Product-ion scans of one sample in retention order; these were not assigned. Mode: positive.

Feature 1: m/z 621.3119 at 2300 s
m/z (Th) = 433.1539, 509.1851, 271.2054, 279.1144, 335.1773, 453.1225, 415.1793, 223.0516, 215.1427, 225.0675, 377.0912, 565.2443, 239.0829, 243.1740, 147.1168, 229.0988, 159.0805, 337.1914, 244.9978, 213.1634, 193.0409, 281.1300, 241.1949, 397.0602, 321.0279, 295.1088, 189.1631, 184.0721, 231.0787, 297.1246
Int. = 100, 80, 70, 56, 43, 39, 35, 33, 33, 18, 15, 15, 15, 12, 12, 11, 11, 9, 9, 9, 9, 8, 7, 5, 5, 5, 5, 5, 5, 4

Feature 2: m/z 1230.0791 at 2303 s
m/z (Th) = 1212.8781, 1169.9355, 1211.2355, 1164.9203, 1043.0078, 927.2910, 1214.4386, 1186.8043, 862.2174, 310.9763, 937.6239, 1017.1368, 623.6375, 612.6274, 605.2572, 544.3335, 1171.6439, 811.7827, 1003.3800, 573.8169, 1222.7733, 644.9976, 364.1903, 741.6035, 1224.3031, 749.2772, 675.3401, 1176.3759, 535.2826, 647.1777, 589.8518, 874.9382, 966.5267, 406.9624, 1182.1617, 515.6644
Int. = 100, 78, 70, 66, 61, 46, 43, 39, 35, 32, 30, 28, 27, 27, 25, 25, 25, 23, 23, 22, 21, 18, 18, 18, 17, 17, 17, 15, 14, 13, 13, 13, 13, 12, 12, 11

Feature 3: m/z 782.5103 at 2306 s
m/z (Th) = 219.1745, 260.1648, 346.1764, 303.1707, 184.0734, 146.9819, 599.5003
Int. = 100, 48, 34, 22, 20, 5, 5

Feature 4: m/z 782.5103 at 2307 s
m/z (Th) = 564.3271, 723.4967, 346.0957, 260.0902, 303.0996, 641.5852, 219.1495, 739.3893
Int. = 100, 40, 36, 34, 8, 8, 5, 4

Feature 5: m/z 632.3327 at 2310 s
m/z (Th) = 576.3250, 163.0822, 520.2739, 614.6982, 492.7688, 464.4655, 147.1541, 293.2987, 627.1143, 571.7935, 545.5228, 209.9759, 557.4474, 349.4262, 353.9708, 422.2662, 519.4250, 613.3966, 491.0173, 347.3844
Int. = 100, 25, 21, 21, 17, 15, 12, 11, 11, 10, 9, 8, 7, 7, 6, 6, 6, 4, 4, 4

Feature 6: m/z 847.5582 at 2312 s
m/z (Th) = 219.1740, 205.1590, 184.0733, 298.9890, 334.1768, 313.2711, 552.3382, 97.0649, 311.2600, 549.4925, 280.9710, 576.2547, 749.5576, 430.4485, 432.0175, 236.7772, 344.1752, 220.9404, 409.0208, 376.8356, 159.8170, 227.9262
Int. = 100, 20, 16, 13, 11, 9, 8, 8, 8, 8, 7, 6, 6, 5, 5, 4, 4, 4, 4, 4, 4, 4

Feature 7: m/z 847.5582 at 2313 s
m/z (Th) = 770.5784, 552.2815, 788.5962, 298.9316, 829.6580, 517.2211, 593.2092, 605.4749, 798.4452, 219.2120, 812.4340, 787.8732, 519.2067, 749.5482, 587.4927, 507.2687, 609.2234, 461.2025, 791.5209, 313.2449, 468.1607, 611.3795, 508.2999, 460.2253, 760.4858, 311.2725, 662.7178, 664.4463, 410.1970, 591.2627, 485.0863, 354.7419
Int. = 100, 65, 29, 24, 24, 16, 15, 14, 12, 12, 11, 11, 9, 9, 9, 8, 8, 7, 7, 7, 7, 6, 6, 6, 5, 5, 4, 4, 4, 4, 4, 4

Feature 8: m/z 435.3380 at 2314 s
m/z (Th) = 322.8562, 324.9311, 320.8874, 291.1008, 141.0637, 290.1592, 276.1335, 277.0709, 127.1116, 210.9370, 289.1144, 417.3161, 323.9430, 128.0735, 275.1034, 142.0574, 85.1139, 295.1637, 309.1934, 99.0586, 322.1281
Int. = 100, 40, 39, 22, 16, 15, 14, 13, 11, 11, 10, 9, 9, 8, 7, 7, 6, 6, 5, 5, 4

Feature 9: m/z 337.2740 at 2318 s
m/z (Th) = 337.2784, 263.1760, 245.2422, 319.2463, 109.1424, 121.1647, 149.1445, 161.0990, 163.1741, 123.0162, 147.1247, 175.2081, 135.1186, 137.0668, 151.0638, 81.1053, 133.1523, 179.1519, 105.0482, 119.0076, 189.1801, 203.2025, 107.0804, 165.1098, 111.0793, 181.1343, 249.1382, 221.1031, 277.3027, 131.1207, 139.1324, 167.1564, 153.1718, 201.2391, 301.3433, 261.1629
Int. = 100, 74, 50, 33, 22, 22, 19, 18, 18, 17, 16, 15, 14, 13, 13, 13, 13, 8, 8, 8, 8, 8, 7, 7, 7, 7, 5, 5, 5, 5, 4, 4, 4, 3, 3, 3

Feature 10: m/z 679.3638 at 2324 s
m/z (Th) = 184.0731, 185.0767, 186.0773, 133.0859, 166.0195, 391.0352, 487.3435, 175.9956
Int. = 100, 25, 16, 10, 6, 5, 5, 5

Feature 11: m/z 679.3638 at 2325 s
m/z (Th) = 661.4446, 619.4161, 350.2517, 309.2567, 311.1816, 559.3556, 581.5465, 359.2570, 183.9993, 662.4880, 578.2595, 512.2354, 416.0923, 506.5889, 664.3477, 593.6772, 213.9365, 539.2815, 466.4512, 564.8665, 557.5189, 672.6577, 599.3376, 496.4272, 547.4376, 323.3117, 621.0886, 551.5488, 587.9196, 437.4667, 424.1762
Int. = 100, 43, 42, 33, 31, 27, 21, 20, 20, 20, 17, 16, 15, 15, 15, 14, 14, 13, 11, 10, 9, 9, 9, 8, 8, 7, 7, 7, 5, 4, 4

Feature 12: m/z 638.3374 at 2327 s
m/z (Th) = 582.3497, 581.2369, 578.2711, 621.5441, 563.9768, 514.5069, 616.0609, 512.9227, 549.9927, 568.3404, 515.3981, 463.3927, 576.4720, 476.2408, 613.3621, 344.1981, 558.1125, 595.3034, 455.3984
Int. = 100, 18, 16, 16, 14, 10, 8, 7, 6, 6, 6, 5, 5, 4, 4, 4, 4, 4, 4

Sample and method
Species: Homo sapiens
Mass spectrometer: LTQ Orbitrap Velos
Material: cultured lung cells, lipid extract
Extract: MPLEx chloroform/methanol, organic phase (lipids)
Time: 12 h
Strain: Calu-3
Method: lipidomics LC-MS/MS, positive mode, C18 column, LTQ Orbitrap Velos
Treatment: pandemic H1N1 influenza virus (Cal04)
Study: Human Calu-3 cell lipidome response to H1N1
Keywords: omics, lipidomics, H7N9
